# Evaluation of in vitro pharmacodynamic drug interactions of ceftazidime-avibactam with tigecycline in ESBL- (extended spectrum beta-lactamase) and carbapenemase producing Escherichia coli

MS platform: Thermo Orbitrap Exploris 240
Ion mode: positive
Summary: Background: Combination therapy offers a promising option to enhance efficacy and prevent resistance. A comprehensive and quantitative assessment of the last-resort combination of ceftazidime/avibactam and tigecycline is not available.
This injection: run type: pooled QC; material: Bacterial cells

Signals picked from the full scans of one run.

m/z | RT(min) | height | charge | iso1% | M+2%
122.0810 | 7.33 | 5.1e6 | - | - | -
613.3659 | 7.33 | 1.9e6 | 1 | 24 | -
90.0548 | 7.33 | 1.7e6 | - | - | -
357.2130 | 7.33 | 1.4e6 | - | - | -
468.2813 | 7.33 | 9.9e5 | - | - | -
303.2024 | 7.33 | 8.4e5 | - | - | -
498.1382 | 7.33 | 7.0e5 | - | - | -
383.2411 | 7.33 | 6.8e5 | - | - | -
526.2866 | 7.33 | 6.1e5 | - | - | -
158.0810 | 7.33 | 5.4e5 | - | - | -
338.1708 | 7.35 | 3.0e6 | 1 | 14 | -
428.2137 | 7.35 | 1.4e6 | 1 | 16 | -
175.0898 | 7.35 | 1.1e6 | - | - | -
274.1760 | 7.35 | 8.2e5 | - | - | -
283.1261 | 7.37 | 2.3e6 | 1 | 12 | -
410.2031 | 7.37 | 1.7e6 | 1 | 20 | -
173.0919 | 7.37 | 1.3e6 | - | - | -
385.2192 | 7.37 | 1.1e6 | 1 | 15 | -
373.2079 | 7.37 | 8.7e5 | - | - | -
521.2811 | 7.37 | 6.4e5 | - | - | -
543.2631 | 7.37 | 5.4e5 | - | - | -
330.0595 | 7.38 | 2.3e6 | 1 | 11 | -
409.1714 | 7.38 | 2.3e6 | 1 | 20 | -
331.2085 | 7.38 | 1.1e6 | - | - | -
225.1233 | 7.38 | 6.5e5 | - | - | -
353.1817 | 7.38 | 6.2e5 | - | - | -
214.1266 | 7.40 | 4.5e6 | - | - | -
197.1283 | 7.40 | 2.6e6 | 1 | 10 | -
471.2556 | 7.40 | 2.5e6 | 1 | 23 | 12
192.0865 | 7.40 | 1.5e6 | 1 | 7 | -
461.2603 | 7.40 | 6.7e5 | - | - | -
347.1709 | 7.40 | 6.1e5 | - | - | -
499.2140 | 7.40 | 5.5e5 | - | - | -
401.2868 | 7.41 | 2.4e6 | 1 | 21 | -
404.1790 | 7.41 | 1.2e6 | 1 | 17 | -
493.2377 | 7.41 | 9.3e5 | 1 | 28 | -
500.3550 | 7.41 | 8.2e5 | 1 | 21 | -
242.1498 | 7.41 | 8.1e5 | - | - | -
475.2392 | 7.41 | 7.3e5 | 1 | 24 | -
594.3124 | 7.41 | 6.3e5 | - | - | -
506.3332 | 7.41 | 6.3e5 | 1 | 34 | -
526.3230 | 7.43 | 2.0e6 | 1 | 29 | -
371.2287 | 7.43 | 2.0e6 | 1 | 19 | -
387.1396 | 7.43 | 1.1e6 | - | - | -
612.3341 | 7.43 | 7.9e5 | 1 | 44 | -
550.3077 | 7.43 | 5.7e5 | - | - | -
460.3126 | 7.44 | 4.9e6 | 1 | 22 | -
136.0755 | 7.44 | 4.3e6 | - | - | -
312.1527 | 7.44 | 3.2e6 | - | - | -
299.1000 | 7.44 | 1.8e6 | - | - | -
313.1214 | 7.44 | 1.2e6 | 1 | 22 | -
502.2867 | 7.44 | 1.1e6 | - | - | -
454.3020 | 7.44 | 9.5e5 | 1 | 30 | -
373.2807 | 7.44 | 8.0e5 | - | - | -
579.3341 | 7.44 | 6.9e5 | - | - | -
452.2135 | 7.44 | 6.1e5 | - | - | -
154.0861 | 7.44 | 6.1e5 | - | - | -
440.2135 | 7.44 | 5.7e5 | - | - | -
201.1232 | 7.46 | 6.3e6 | 1 | 9 | -
581.3285 | 7.46 | 4.4e6 | 1 | 30 | -
376.1266 | 7.46 | 2.5e6 | - | - | -
509.2114 | 7.46 | 2.3e6 | 1 | 23 | -
489.3026 | 7.46 | 2.0e6 | 1 | 24 | -
143.0813 | 7.46 | 1.3e6 | - | - | -
241.1157 | 7.46 | 1.0e6 | - | - | -
271.1529 | 7.46 | 8.7e5 | - | - | -
438.1742 | 7.46 | 7.7e5 | - | - | -
400.2076 | 7.47 | 1.6e6 | 1 | 30 | -
219.1405 | 7.47 | 1.0e6 | - | - | -
221.1376 | 7.47 | 9.8e5 | - | - | -
291.0740 | 7.47 | 6.5e5 | - | - | -
650.2900 | 7.47 | 6.3e5 | 1 | 32 | -
565.2375 | 7.47 | 5.5e5 | - | - | -
183.1126 | 7.49 | 5.1e6 | 1 | 9 | -
513.1717 | 7.49 | 5.1e6 | - | - | -
452.1901 | 7.49 | 3.2e6 | 1 | 18 | 6
622.1641 | 7.49 | 2.8e6 | - | - | -
366.0824 | 7.49 | 2.3e6 | - | - | -
346.1969 | 7.49 | 2.2e6 | 1 | 17 | -
74.0599 | 7.49 | 1.5e6 | - | - | -
219.1272 | 7.49 | 8.2e5 | - | - | -
171.0746 | 7.49 | 6.9e5 | - | - | -
383.1000 | 7.49 | 5.9e5 | - | - | -
293.1625 | 7.49 | 5.9e5 | - | - | -
351.0771 | 7.49 | 5.5e5 | - | - | -
201.1362 | 7.49 | 5.5e5 | - | - | -
295.0453 | 7.50 | 6.1e6 | 1 | 11 | 12
553.1251 | 7.50 | 1.6e6 | - | - | -
265.0348 | 7.50 | 1.1e6 | - | - | -
384.1527 | 7.50 | 6.4e5 | - | - | -
219.1417 | 7.50 | 6.2e5 | - | - | -
323.0571 | 7.52 | 3.4e6 | 1 | 12 | 8
188.1011 | 7.52 | 2.7e6 | 1 | 4 | -
123.0439 | 7.52 | 1.6e6 | - | - | -
433.2190 | 7.52 | 1.3e6 | 1 | 24 | -
119.0489 | 7.52 | 9.9e5 | - | - | -
490.1457 | 7.52 | 7.7e5 | 1 | 20 | -
514.0748 | 7.52 | 5.9e5 | - | - | -
136.0755 | 7.54 | 5.3e6 | 1 | 9 | -
420.1527 | 7.54 | 4.3e6 | 1 | 17 | 6
147.0439 | 7.54 | 1.8e6 | - | - | -
210.0637 | 7.54 | 1.0e6 | - | - | -
104.0705 | 7.55 | 2.4e6 | 1 | 7 | -
259.0922 | 7.55 | 2.1e6 | 1 | 13 | -
440.1659 | 7.55 | 1.9e6 | 1 | 22 | -
333.0844 | 7.55 | 1.9e6 | 1 | 14 | 9
555.1328 | 7.55 | 1.4e6 | 1 | 29 | -
284.1004 | 7.55 | 1.3e6 | - | - | -
458.1085 | 7.55 | 1.1e6 | 1 | 20 | 17
62.0599 | 7.55 | 9.7e5 | - | - | -
517.1768 | 7.55 | 9.2e5 | 1 | 23 | -
593.0886 | 7.55 | 7.2e5 | 1 | 28 | -
297.0481 | 7.55 | 6.7e5 | - | - | -
477.0221 | 7.55 | 6.1e5 | - | - | -
371.0402 | 7.55 | 6.0e5 | - | - | -
335.0039 | 7.57 | 4.7e6 | 1 | 10 | 13
382.1372 | 7.57 | 4.0e6 | 1 | 16 | 7
372.9597 | 7.57 | 1.5e6 | 1 | 10 | 21
420.0930 | 7.57 | 7.8e5 | - | - | -
87.0439 | 7.58 | 1.2e6 | - | - | -
86.0599 | 7.58 | 7.8e5 | - | - | -
104.0705 | 7.60 | 3.5e6 | 1 | 5 | -
329.0297 | 7.60 | 7.2e5 | 1 | 16 | -
239.1541 | 7.61 | 1.7e6 | 1 | 16 | -
570.3237 | 7.61 | 1.6e6 | 1 | 26 | -
400.2007 | 7.61 | 1.2e6 | - | - | -
473.2267 | 7.61 | 1.0e6 | 1 | 22 | -
122.9243 | 7.61 | 1.0e6 | - | - | -
247.1286 | 7.61 | 7.2e5 | - | - | -
439.2425 | 7.61 | 6.4e5 | - | - | -
379.0068 | 7.61 | 5.4e5 | - | - | -
407.2649 | 7.63 | 5.6e6 | 1 | 22 | 3
281.1007 | 7.63 | 4.4e6 | 1 | 10 | 7
292.1167 | 7.63 | 2.5e6 | - | - | -
120.0806 | 7.63 | 1.7e6 | - | - | -
445.2207 | 7.63 | 1.3e6 | 1 | 20 | -
164.0915 | 7.63 | 1.3e6 | - | - | -
146.0810 | 7.63 | 8.4e5 | - | - | -
304.1166 | 7.63 | 7.7e5 | - | - | -
254.1610 | 7.63 | 7.2e5 | - | - | -
265.0349 | 7.64 | 1.8e6 | - | - | -
244.2130 | 7.64 | 9.0e5 | - | - | -
338.1707 | 7.66 | 6.5e5 | - | - | -
233.1494 | 7.69 | 5.7e6 | 1 | 13 | -
275.2074 | 7.69 | 2.8e6 | - | - | -
509.2115 | 7.69 | 2.1e6 | 1 | 27 | -
404.1691 | 7.69 | 1.2e6 | 1 | 23 | -
411.2364 | 7.69 | 8.8e5 | - | - | -
225.1708 | 7.69 | 6.0e5 | - | - | -
521.2476 | 7.69 | 5.6e5 | - | - | -
289.0616 | 7.70 | 4.7e6 | - | - | -
328.1266 | 7.70 | 1.2e6 | 1 | 16 | -
592.2482 | 7.70 | 8.1e5 | 1 | 30 | -
420.1528 | 7.72 | 2.4e6 | 1 | 22 | 7
454.3019 | 7.72 | 2.0e6 | 1 | 25 | -
571.2650 | 7.72 | 1.5e6 | 1 | 27 | -
303.2024 | 7.72 | 1.4e6 | 1 | 17 | -
555.3857 | 7.72 | 1.3e6 | - | - | -
500.3549 | 7.72 | 1.3e6 | 1 | 25 | -
427.2548 | 7.72 | 1.3e6 | 1 | 18 | -
471.2557 | 7.72 | 8.3e5 | 1 | 18 | -
233.0953 | 7.72 | 7.4e5 | - | - | -
74.0599 | 7.72 | 7.3e5 | - | - | -
190.0531 | 7.72 | 6.5e5 | - | - | -
273.0877 | 7.72 | 6.2e5 | - | - | -
447.2445 | 7.74 | 1.3e6 | 1 | 24 | -
740.3923 | 7.74 | 6.8e5 | 1 | 40 | -
225.0980 | 7.75 | 5.8e6 | 1 | 9 | -
290.1708 | 7.75 | 2.2e6 | 1 | 15 | -
201.1232 | 7.75 | 1.8e6 | 1 | 10 | -
554.2922 | 7.75 | 1.4e6 | 1 | 27 | 7
373.2079 | 7.75 | 7.1e5 | - | - | -
173.1283 | 7.77 | 2.5e6 | 1 | 10 | -
400.2074 | 7.77 | 1.5e6 | 1 | 20 | 27
215.1269 | 7.77 | 8.6e5 | - | - | -
277.0850 | 7.78 | 1.1e6 | - | - | -
199.1075 | 7.80 | 1.3e6 | 1 | 14 | -
143.0813 | 7.80 | 1.2e6 | - | - | -
300.2026 | 7.80 | 1.0e6 | 1 | 18 | -
173.0919 | 7.80 | 9.1e5 | - | - | -
272.1966 | 7.81 | 2.5e6 | 1 | 14 | -
120.0806 | 7.81 | 2.0e6 | - | - | -
259.1530 | 7.81 | 9.6e5 | - | - | -
452.1900 | 7.81 | 8.6e5 | 1 | 20 | -
721.3866 | 7.81 | 6.7e5 | - | - | -
246.1446 | 7.83 | 1.6e6 | 1 | 12 | -
227.6547 | 7.83 | 8.1e5 | - | - | -
406.2163 | 7.83 | 7.7e5 | - | - | -
129.1020 | 7.83 | 5.9e5 | - | - | -
157.0969 | 7.83 | 5.6e5 | - | - | -
570.3236 | 7.84 | 4.1e6 | 1 | 29 | 12
359.2649 | 7.84 | 2.8e6 | 1 | 16 | -
364.1975 | 7.84 | 1.0e6 | 1 | 21 | -
424.2075 | 7.84 | 7.2e5 | - | - | -
122.0810 | 7.86 | 6.0e6 | - | - | -
230.1496 | 7.86 | 4.3e6 | 1 | 9 | -
341.1815 | 7.86 | 2.6e6 | 1 | 15 | -
271.1528 | 7.86 | 7.0e5 | - | - | -
222.0758 | 7.87 | 2.1e6 | 1 | 12 | -
302.1706 | 7.87 | 1.4e6 | 1 | 13 | -
778.4078 | 7.87 | 7.6e5 | 1 | 44 | -
483.2919 | 7.89 | 6.4e6 | 1 | 24 | 3
428.2135 | 7.89 | 2.9e6 | 1 | 18 | -
305.1339 | 7.89 | 8.9e5 | 1 | 14 | -
412.1823 | 7.89 | 6.2e5 | - | - | -
148.0966 | 7.89 | 5.6e5 | - | - | -
719.4172 | 7.91 | 1.2e6 | 1 | 31 | 11
462.1977 | 7.91 | 9.6e5 | - | - | -
398.1684 | 7.91 | 8.2e5 | 1 | 18 | -
213.1595 | 7.91 | 7.2e5 | - | - | -
461.2599 | 7.91 | 6.2e5 | - | - | -
546.3126 | 7.92 | 1.2e6 | 1 | 23 | -
143.1177 | 7.92 | 8.8e5 | - | - | -
260.1602 | 7.92 | 5.7e5 | 1 | 17 | -
90.0548 | 7.94 | 1.2e6 | - | - | -
405.2128 | 7.95 | 3.5e6 | - | - | -
122.0810 | 7.97 | 5.7e6 | - | - | -
598.3300 | 7.97 | 1.1e6 | 1 | 35 | -
320.1812 | 7.97 | 1.0e6 | - | - | -
378.1694 | 7.97 | 6.5e5 | 1 | 23 | -
277.1179 | 7.98 | 3.1e6 | 1 | 13 | -
357.2129 | 7.98 | 3.0e6 | 1 | 18 | -
879.4554 | 7.98 | 1.6e6 | 1 | 42 | -
352.1534 | 7.98 | 6.7e5 | - | - | -
674.3495 | 7.98 | 6.0e5 | 1 | 46 | -
175.1076 | 8.00 | 4.9e6 | 1 | 7 | -
290.1708 | 8.00 | 2.2e6 | 1 | 11 | -
535.2505 | 8.00 | 1.9e6 | 1 | 29 | -
129.1021 | 8.00 | 8.3e5 | - | - | -
385.2192 | 8.01 | 6.3e5 | - | - | -
217.0817 | 8.03 | 3.7e6 | 1 | 9 | -
385.1239 | 8.03 | 1.6e6 | 1 | 20 | -
341.1340 | 8.03 | 7.7e5 | - | - | -
74.0599 | 8.03 | 7.3e5 | - | - | -
187.1119 | 8.04 | 1.0e6 | - | - | -
713.0657 | 8.04 | 8.5e5 | 1 | 9 | 80
711.0687 | 8.04 | 7.4e5 | 1 | 18 | -
287.0438 | 8.04 | 5.4e5 | - | - | -
150.0582 | 8.07 | 3.2e6 | - | - | -
338.0499 | 8.07 | 9.5e5 | - | - | -
340.0469 | 8.07 | 7.6e5 | - | - | -
130.0497 | 8.09 | 1.7e6 | - | - | -
148.0967 | 8.09 | 5.6e5 | - | - | -
263.1387 | 8.11 | 2.6e6 | 1 | 15 | -
247.1109 | 8.11 | 6.6e5 | - | - | -
305.1340 | 8.12 | 4.6e6 | 1 | 15 | 2
277.0849 | 8.12 | 4.1e6 | 1 | 9 | 4
292.1289 | 8.12 | 7.3e5 | - | - | -
424.2076 | 8.12 | 5.6e5 | 1 | 23 | -
463.1852 | 8.12 | 5.5e5 | - | - | -
185.0919 | 8.14 | 1.0e6 | 1 | 9 | -
229.1181 | 8.14 | 7.5e5 | 1 | 10 | -
344.1813 | 8.15 | 2.8e6 | - | - | -
258.1082 | 8.15 | 1.4e6 | 1 | 15 | -
359.2650 | 8.15 | 8.4e5 | 1 | 26 | -
150.0581 | 8.17 | 2.8e6 | - | - | -
253.1181 | 8.17 | 2.8e6 | 1 | 16 | -
130.0497 | 8.17 | 2.2e6 | - | - | -
400.2076 | 8.17 | 6.6e5 | 1 | 22 | -
447.2445 | 8.17 | 5.8e5 | 1 | 37 | -
230.1497 | 8.18 | 2.7e6 | 1 | 12 | -
249.0902 | 8.18 | 2.6e6 | 1 | 10 | 6
174.0872 | 8.18 | 2.6e6 | - | - | -
257.1494 | 8.18 | 1.4e6 | 1 | 17 | -
169.0970 | 8.18 | 1.3e6 | - | - | -
336.1586 | 8.18 | 1.2e6 | - | - | -
267.1085 | 8.18 | 9.9e5 | 1 | 11 | -
531.2766 | 8.18 | 9.4e5 | 1 | 23 | -
320.1813 | 8.18 | 9.3e5 | - | - | -
148.0603 | 8.18 | 7.8e5 | - | - | -
199.1075 | 8.18 | 7.3e5 | - | - | -
322.1393 | 8.18 | 6.7e5 | - | - | -
207.0796 | 8.18 | 6.5e5 | - | - | -
527.2818 | 8.18 | 5.5e5 | 1 | 29 | -
166.0861 | 8.20 | 4.3e6 | - | - | -
401.2867 | 8.20 | 1.6e6 | 1 | 18 | -
410.2031 | 8.20 | 9.6e5 | - | - | -
291.0972 | 8.20 | 9.3e5 | - | - | -
435.2711 | 8.20 | 5.7e5 | - | - | -
174.0136 | 8.23 | 4.7e6 | 1 | 7 | -
82.9447 | 8.23 | 4.6e6 | - | - | -
162.9976 | 8.23 | 2.1e6 | - | - | -
184.9795 | 8.23 | 1.4e6 | - | - | -
263.0976 | 8.23 | 1.3e6 | 1 | 9 | -
299.9594 | 8.23 | 1.1e6 | - | - | -
233.0869 | 8.23 | 6.1e5 | - | - | -
309.9882 | 8.25 | 1.8e6 | - | - | -
252.9669 | 8.25 | 9.9e5 | - | - | -
752.7890 | 8.25 | 9.2e5 | - | - | -
242.0009 | 8.25 | 6.4e5 | - | - | -
176.0656 | 8.26 | 1.9e6 | - | - | -
682.8047 | 8.26 | 1.8e6 | 1 | 13 | 62
750.7919 | 8.26 | 1.5e6 | - | - | -
64.0156 | 8.26 | 1.4e6 | - | - | -
284.9098 | 8.26 | 1.1e6 | - | - | -
896.7952 | 8.26 | 6.8e5 | 1 | 29 | -
886.7664 | 8.26 | 5.6e5 | 1 | 22 | 64
702.8622 | 8.28 | 4.8e6 | 1 | 14 | 4
692.8335 | 8.28 | 4.2e6 | 1 | 12 | 34
294.9385 | 8.28 | 3.5e6 | 1 | 6 | -
770.8494 | 8.28 | 3.0e6 | 1 | 13 | 6
828.8080 | 8.28 | 2.0e6 | 1 | 18 | 31
818.7793 | 8.28 | 9.4e5 | 1 | 22 | 80
194.0220 | 8.28 | 5.7e5 | - | - | -
624.8462 | 8.29 | 5.6e6 | 1 | 10 | 33
160.0343 | 8.29 | 3.9e6 | 1 | 6 | -
760.8206 | 8.29 | 2.8e6 | 1 | 16 | 32
614.8175 | 8.29 | 2.3e6 | 1 | 9 | -
838.8367 | 8.29 | 1.8e6 | - | - | -
162.0500 | 8.29 | 1.3e6 | - | - | -
298.0246 | 8.29 | 6.0e5 | - | - | -
312.0403 | 8.29 | 6.0e5 | - | - | -
296.0090 | 8.31 | 1.5e6 | 1 | 8 | -
226.9443 | 8.31 | 6.4e5 | - | - | -
410.8559 | 8.34 | 4.7e6 | - | - | -
478.8432 | 8.34 | 3.2e6 | 1 | 6 | 72
546.8304 | 8.34 | 3.0e6 | - | - | -
548.8272 | 8.34 | 2.0e6 | - | - | -
395.0776 | 8.34 | 1.3e6 | 1 | 14 | -
606.7859 | 8.34 | 1.3e6 | - | - | -
604.7888 | 8.34 | 1.2e6 | - | - | -
297.1894 | 8.34 | 1.2e6 | - | - | -
672.7761 | 8.34 | 1.1e6 | 1 | 7 | 87
319.1714 | 8.34 | 8.6e5 | - | - | -
742.7601 | 8.34 | 7.0e5 | - | - | -
463.0648 | 8.34 | 5.9e5 | - | - | -
540.7957 | 8.34 | 5.4e5 | - | - | -
412.8529 | 8.35 | 2.8e6 | - | - | -
402.8242 | 8.35 | 2.6e6 | - | - | -
342.8685 | 8.35 | 2.5e6 | 1 | 3 | 61
327.0901 | 8.35 | 1.7e6 | 1 | 9 | -
468.8145 | 8.35 | 1.7e6 | - | - | -
470.8115 | 8.35 | 1.6e6 | - | - | -
536.8017 | 8.35 | 1.5e6 | - | - | -
538.7987 | 8.35 | 1.4e6 | - | - | -
596.7572 | 8.35 | 1.0e6 | - | - | -
423.2688 | 8.35 | 9.7e5 | 1 | 21 | -
457.2530 | 8.35 | 8.3e5 | - | - | -
664.7444 | 8.35 | 8.0e5 | - | - | -
594.7602 | 8.35 | 7.5e5 | - | - | -
404.8213 | 8.35 | 7.3e5 | - | - | -
662.7474 | 8.35 | 6.4e5 | - | - | -
274.8811 | 8.35 | 6.3e5 | - | - | -
530.7670 | 8.35 | 6.3e5 | - | - | -
654.7157 | 8.35 | 5.7e5 | - | - | -
598.7539 | 8.35 | 5.5e5 | - | - | -
373.0956 | 8.35 | 5.5e5 | - | - | -
400.8272 | 8.37 | 2.5e6 | - | - | -
392.7954 | 8.37 | 1.8e6 | - | - | -
460.7828 | 8.37 | 1.5e6 | - | - | -
390.7984 | 8.37 | 1.3e6 | - | - | -
528.7700 | 8.37 | 1.2e6 | - | - | -
458.7857 | 8.37 | 1.1e6 | - | - | -
334.8368 | 8.37 | 1.1e6 | - | - | -
526.7730 | 8.37 | 1.0e6 | - | - | -
445.2508 | 8.37 | 1.0e6 | 1 | 21 | -
332.8397 | 8.37 | 1.0e6 | - | - | -
518.7412 | 8.37 | 9.7e5 | - | - | -
450.7539 | 8.37 | 9.3e5 | - | - | -
479.2349 | 8.37 | 9.2e5 | 1 | 20 | -
394.7925 | 8.37 | 9.0e5 | - | - | -
520.7382 | 8.37 | 7.2e5 | - | - | -
586.7285 | 8.37 | 7.0e5 | - | - | -
462.7797 | 8.37 | 6.8e5 | - | - | -
452.7510 | 8.37 | 6.5e5 | - | - | -
516.7442 | 8.37 | 5.9e5 | - | - | -
576.6996 | 8.37 | 5.8e5 | - | - | -
305.1081 | 8.38 | 3.9e6 | 1 | 12 | -
206.8938 | 8.38 | 2.9e6 | - | - | -
208.8908 | 8.38 | 1.8e6 | - | - | -
385.0488 | 8.38 | 1.3e6 | 1 | 15 | 33
324.8079 | 8.38 | 1.0e6 | - | - | -
430.6964 | 8.38 | 9.9e5 | - | - | -
256.8206 | 8.38 | 9.4e5 | - | - | -
322.8108 | 8.38 | 9.4e5 | - | - | -
440.7252 | 8.38 | 9.2e5 | - | - | -
198.8620 | 8.38 | 9.1e5 | - | - | -
363.0668 | 8.38 | 9.0e5 | 1 | 15 | 35
382.7666 | 8.38 | 8.7e5 | - | - | -
442.7222 | 8.38 | 7.6e5 | - | - | -
508.7125 | 8.38 | 6.3e5 | - | - | -
384.7637 | 8.38 | 6.0e5 | - | - | -
380.7696 | 8.38 | 5.8e5 | - | - | -
448.7568 | 8.38 | 5.7e5 | - | - | -
314.7791 | 8.40 | 1.1e6 | - | - | -
432.6934 | 8.40 | 1.0e6 | - | - | -
196.8649 | 8.40 | 8.6e5 | - | - | -
316.7762 | 8.40 | 8.1e5 | - | - | -
312.7821 | 8.40 | 7.9e5 | - | - | -
254.8235 | 8.40 | 7.0e5 | - | - | -
490.6519 | 8.40 | 5.4e5 | - | - | -
118.0861 | 8.43 | 5.7e6 | - | - | -
122.0810 | 8.43 | 4.8e6 | - | - | -
230.1497 | 8.43 | 3.6e6 | 1 | 10 | -
150.0582 | 8.43 | 2.9e6 | - | - | -
166.0861 | 8.46 | 4.2e6 | - | - | -
242.1497 | 8.46 | 9.0e5 | 1 | 15 | -
263.0976 | 8.48 | 2.4e6 | 1 | 9 | -
164.9203 | 8.48 | 1.6e6 | - | - | -
313.1244 | 8.48 | 1.3e6 | 1 | 13 | -
